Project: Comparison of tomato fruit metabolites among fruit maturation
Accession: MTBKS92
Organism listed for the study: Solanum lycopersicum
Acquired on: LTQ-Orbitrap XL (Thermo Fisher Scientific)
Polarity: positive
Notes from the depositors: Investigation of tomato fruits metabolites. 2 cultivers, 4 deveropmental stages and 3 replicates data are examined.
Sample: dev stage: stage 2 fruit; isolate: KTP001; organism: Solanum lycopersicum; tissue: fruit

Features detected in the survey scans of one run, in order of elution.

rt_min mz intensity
6.84 577.958 3.6e4
6.87 578.077 3.4e4
6.89 577.825 3.8e4
6.92 136.062 1.2e5
6.92 577.793 3.4e4
6.94 327.103 4.2e4
6.97 577.676 3.4e4
6.97 340.160 3.2e4
7.00 577.886 3.8e4
7.03 327.119 3.9e4
7.12 327.113 5.6e4
7.12 180.102 5.5e4
7.12 195.085 4.3e4
7.15 325.092 1.1e5
7.15 199.303 6.8e4
7.15 444.208 4.5e4
7.15 577.941 3.8e4
7.18 577.904 5.7e4
7.23 577.710 4.7e4
7.23 139.039 4.6e4
7.26 309.144 7.5e4
7.26 292.212 5.5e4
7.26 577.769 3.4e4
7.33 577.837 4.4e4
7.33 577.790 3.3e4
7.36 577.805 3.3e4
7.39 346.132 8.8e4
7.39 327.128 3.6e4
7.42 199.296 6.6e4
7.45 522.182 4.1e4
7.45 577.390 3.8e4
7.48 343.102 9.1e4
7.48 332.170 4.5e4
7.48 577.642 3.4e4
7.51 401.114 1.7e5
7.51 181.050 1.5e5
7.54 295.129 2.0e5
7.54 327.122 6.3e4
7.54 577.840 3.9e4
7.57 163.039 4.1e4
